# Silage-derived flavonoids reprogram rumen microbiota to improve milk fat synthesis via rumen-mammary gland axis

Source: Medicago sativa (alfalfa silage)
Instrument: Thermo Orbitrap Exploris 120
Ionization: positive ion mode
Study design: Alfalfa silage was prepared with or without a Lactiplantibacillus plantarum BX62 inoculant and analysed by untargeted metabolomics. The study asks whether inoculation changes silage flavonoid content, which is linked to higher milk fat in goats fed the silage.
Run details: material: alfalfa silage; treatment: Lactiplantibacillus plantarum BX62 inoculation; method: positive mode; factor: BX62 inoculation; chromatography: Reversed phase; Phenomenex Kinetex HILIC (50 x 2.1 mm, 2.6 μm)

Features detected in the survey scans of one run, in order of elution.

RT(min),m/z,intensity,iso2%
4.35,253.1797,2.8e6,-
4.35,316.2248,1.3e6,-
4.35,435.2896,1.2e6,-
4.36,426.3215,7.8e6,-
4.36,370.3314,5.0e6,-
4.36,103.0864,4.1e6,-
4.36,76.0392,3.0e6,-
4.36,424.3057,1.8e6,-
4.36,448.3038,3.6e6,-
4.36,265.2161,2.9e6,-
4.36,1045.5590,1.9e6,-
4.36,393.3117,1.7e6,-
4.36,394.2621,1.3e6,-
4.37,501.3915,8.6e6,7
4.37,966.5111,6.4e6,-
4.37,215.1640,6.2e6,-
4.37,425.3780,5.2e6,-
4.37,358.2952,4.9e6,-
4.37,318.2403,2.8e6,-
4.37,384.3108,2.3e6,-
4.37,458.3125,6.2e6,-
4.37,325.2375,3.3e6,-
4.37,446.2888,2.2e6,-
4.37,249.2211,2.0e6,-
4.37,87.0915,1.6e6,-
4.37,379.2244,1.2e6,-
4.38,211.1327,2.1e6,-
4.38,423.2720,2.0e6,-
4.38,313.1774,1.4e6,-
4.39,363.2142,6.9e6,-
4.39,625.2658,3.6e6,-
4.39,334.2366,2.2e6,-
4.39,279.2509,1.9e6,-
4.39,341.2322,1.8e6,-
4.39,358.2580,1.7e6,-
4.39,655.3124,1.4e6,-
4.39,446.3123,1.3e6,-
4.39,323.2216,8.0e6,-
4.39,305.2473,7.0e6,-
4.39,74.0600,2.5e6,-
4.39,391.2630,1.8e6,-
4.39,386.2902,1.5e6,-
4.39,373.2525,1.5e6,-
4.39,267.2680,1.3e6,-
4.40,421.2560,7.0e6,-
4.40,408.2748,1.5e6,-
4.40,285.2060,1.4e6,-
4.40,440.2795,1.3e6,-
4.40,327.2319,5.2e6,-
4.40,326.2319,3.0e6,-
4.40,223.1691,1.3e6,-
4.42,341.2685,9.2e6,-
4.42,299.2579,9.2e6,-
4.42,289.2160,8.0e6,-
4.42,235.1690,6.6e6,-
4.42,416.2898,5.3e6,-
4.42,249.1847,5.1e6,-
4.42,267.1953,3.8e6,-
4.42,370.2951,3.4e6,-
4.42,363.1930,3.3e6,-
4.42,368.2788,2.9e6,-
4.42,245.2263,2.5e6,-
4.42,355.2247,1.6e6,-
4.42,480.2723,1.5e6,-
4.42,458.2906,1.4e6,-
4.42,460.3061,1.4e6,-
4.43,251.2005,1.8e6,-
4.43,455.2770,1.8e6,-
4.43,551.2652,1.5e6,-
4.43,450.3203,1.8e6,-
4.43,428.3372,1.8e6,-
4.43,457.3675,1.6e6,-
4.43,481.3733,1.3e6,-
4.44,257.1898,6.1e6,25
4.44,193.1585,5.6e6,-
4.44,383.2774,3.2e6,-
4.44,498.3999,2.9e6,-
4.44,503.3554,2.6e6,-
4.44,203.1429,1.9e6,-
4.44,163.1228,1.7e6,-
4.44,425.2889,1.4e6,-
4.44,185.1323,1.3e6,-
4.45,499.3761,4.2e6,-
4.45,328.2473,4.0e6,-
4.45,625.4077,3.3e6,-
4.45,349.1774,2.7e6,-
4.45,789.4390,1.5e6,-
4.45,441.3726,7.7e6,-
4.45,446.4202,3.5e6,-
4.45,655.2764,2.9e6,-
4.45,201.1636,2.8e6,-
4.45,366.2699,2.0e6,-
4.45,241.1947,1.4e6,-
4.45,661.4272,1.3e6,-
4.46,345.2036,8.8e6,-
4.46,333.2421,5.9e6,-
4.46,259.2053,4.8e6,-
4.46,327.2528,4.6e6,-
4.46,305.2108,3.8e6,-
4.46,571.4359,3.5e6,-
